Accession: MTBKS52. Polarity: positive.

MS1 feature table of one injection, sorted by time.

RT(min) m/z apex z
5.59 159.967 1.4e1 -
5.60 139.022 1.1e1 -
5.62 141.962 3.2e1 -
5.64 719.222 3.9e1 -
5.67 599.312 2.5e1 -
5.67 169.976 1.4e1 -
5.68 186.956 3.8e1 -
5.70 567.168 3.2e1 -
5.71 169.982 9.5e0 -
5.71 117.936 9.1e0 -
5.73 100.508 1.1e1 -
5.76 771.213 3.8e1 -
5.76 171.993 1.7e1 -
5.77 186.958 4.1e1 -
5.77 111.982 1.9e1 -
5.77 115.965 1.9e1 -
5.77 112.957 1.3e1 -
5.77 158.005 1.3e1 -
5.78 149.949 1.1e1 -
5.78 154.986 2.1e1 -
5.80 580.126 1.5e1 -
5.83 182.979 1.0e1 -
5.85 141.959 3.6e1 -
5.85 169.979 1.6e1 -
5.85 158.005 8.1e0 -
5.86 112.015 2.3e1 -
5.86 165.027 1.0e1 -
5.88 114.967 9.7e0 -
5.89 171.150 9.1e0 -
5.90 154.990 1.6e1 -
5.90 145.932 1.3e1 -
5.90 111.521 9.0e0 -
5.92 169.977 1.9e1 -
5.95 182.987 1.3e1 -
5.96 159.967 1.3e1 -
5.96 145.929 1.1e1 -
5.98 100.508 1.4e1 -
6.02 145.933 1.4e1 -
6.03 115.963 1.3e1 -
6.04 110.018 1.9e1 -
6.04 115.967 1.4e1 -
6.05 241.880 1.1e1 -
6.05 186.960 3.7e1 -
6.06 169.982 2.3e1 -
6.06 156.966 1.2e1 -
6.07 139.991 1.2e1 -
6.08 353.082 1.3e1 -
6.09 659.200 3.0e1 -
6.09 111.985 2.7e1 -
6.09 331.079 9.9e0 -
6.12 112.959 1.4e1 -
6.15 149.959 1.1e1 -
6.15 258.883 1.1e1 -
6.16 159.963 1.1e1 -
6.16 156.970 8.1e0 -
6.16 241.882 1.0e1 -
6.18 154.989 1.7e1 -
6.20 171.995 1.6e1 -
6.22 139.027 9.1e0 -
6.22 139.988 1.3e1 -
6.23 186.956 4.6e1 -
6.24 100.508 1.5e1 -
6.25 112.954 1.0e1 -
6.26 112.962 1.3e1 -
6.29 689.207 4.2e1 -
6.29 143.960 1.5e1 -
6.29 303.876 1.4e1 -
6.30 159.967 1.3e1 -
6.30 331.083 1.1e1 -
6.30 509.143 1.0e1 -
6.31 117.960 8.9e0 -
6.32 430.130 4.5e1 -
6.32 399.198 2.8e1 -
6.32 110.019 1.9e1 -
6.33 179.146 1.8e1 -
6.34 112.015 3.4e1 -
6.35 154.991 1.9e1 -
6.36 669.190 2.0e1 -
6.37 112.516 1.1e1 -
6.38 447.211 1.4e1 -
6.38 158.006 9.6e0 -
6.38 169.978 1.3e1 -
6.39 100.509 1.6e1 -
6.41 547.290 3.5e1 -
6.41 111.985 2.8e1 -
6.41 281.227 1.9e1 -
6.41 115.965 1.7e1 -
6.43 255.212 2.2e1 -
6.43 139.021 1.0e1 -
6.44 117.963 8.4e0 -
6.45 112.957 1.5e1 -
6.46 269.136 1.1e1 -
6.48 166.086 1.4e1 -
6.50 110.020 2.0e1 -
6.52 112.956 1.4e1 -
6.55 159.962 1.3e1 -
6.55 100.507 1.3e1 -
6.55 171.996 1.2e1 -
6.55 139.026 8.1e0 -
6.57 186.959 4.9e1 -
6.58 241.887 1.2e1 -
6.60 143.960 1.1e1 -
6.62 154.991 2.4e1 -
6.62 159.965 1.4e1 -
6.63 549.305 3.1e1 -
6.63 171.991 1.4e1 -
6.70 115.964 2.1e1 -
6.70 110.017 2.0e1 -
6.71 145.930 1.1e1 -
6.72 184.987 1.4e1 -
6.72 236.939 8.3e0 -
6.73 171.992 1.5e1 -
6.76 111.982 2.3e1 -
6.77 139.022 1.0e1 -
6.78 169.980 1.7e1 -
6.80 145.936 1.3e1 -
6.80 126.959 1.0e1 -
6.82 182.987 1.1e1 -
6.82 258.885 1.0e1 -
6.82 303.891 1.0e1 -
6.83 159.968 1.7e1 -
6.84 149.954 9.1e0 -
6.85 141.960 4.6e1 -
6.85 111.986 2.5e1 -
6.87 154.992 1.8e1 -
6.87 258.889 1.7e1 -
6.90 115.964 1.8e1 -
6.93 159.963 1.9e1 -
6.93 154.993 1.7e1 -
6.94 111.982 2.3e1 -
6.94 100.508 1.2e1 -
6.95 186.955 4.6e1 -
6.98 141.961 4.2e1 -
6.99 102.033 1.1e1 -
6.99 165.986 9.1e0 -
7.00 599.302 3.9e1 -
7.00 115.967 2.0e1 -
7.00 145.932 1.7e1 -
7.01 111.520 1.4e1 -
7.02 497.135 2.3e1 1
7.04 117.960 1.1e1 -
7.05 171.994 1.6e1 -
7.07 154.990 1.4e1 -
7.08 111.983 2.1e1 -
7.08 182.984 1.3e1 -
7.10 111.520 9.1e0 -
7.11 137.989 9.0e0 -
7.12 186.958 5.1e1 -
7.12 139.991 1.8e1 -
7.12 114.972 1.0e1 -
7.12 550.151 8.1e0 -
7.13 115.966 1.7e1 -
7.13 100.507 1.3e1 -
7.15 158.006 9.6e0 -
7.15 387.147 2.6e1 -
7.15 763.269 1.1e1 -
7.16 307.088 4.1e1 -
7.16 213.146 3.0e1 -
7.16 135.117 2.3e1 -
7.16 382.147 2.0e1 -
7.17 374.289 4.3e1 -
7.17 257.193 4.2e1 -
7.17 505.352 4.1e1 -
7.17 708.384 3.0e1 -
7.17 133.100 2.3e1 -
7.17 167.145 2.3e1 -
7.17 178.130 1.1e1 -
7.17 239.178 1.1e1 -
7.17 695.401 1.1e1 -
7.17 156.965 8.1e0 -
7.19 169.977 1.4e1 -
7.20 154.990 1.6e1 -
7.22 110.018 2.4e1 -
7.22 159.965 1.5e1 -
7.22 331.085 1.2e1 -
7.22 111.519 1.2e1 -
7.22 258.885 1.1e1 -
7.23 241.887 1.4e1 -
7.24 112.959 1.4e1 -
7.25 115.968 1.7e1 -
7.28 145.934 1.3e1 -
7.29 241.889 1.6e1 -
7.29 184.984 1.3e1 -
7.31 156.970 1.3e1 -
7.31 549.123 1.0e1 -
7.33 169.979 1.6e1 -
7.33 139.025 1.0e1 -
7.34 115.965 2.3e1 -
7.35 112.018 2.5e1 -
7.37 158.003 1.0e1 -
7.38 112.955 1.2e1 -
7.39 139.990 1.5e1 -
7.39 154.993 1.4e1 -
7.40 258.889 1.2e1 -
7.42 111.985 2.1e1 -
7.42 396.231 1.4e1 -
7.42 143.960 1.3e1 -
7.43 147.970 9.1e0 -
7.44 171.995 1.6e1 -
7.46 141.964 4.9e1 1
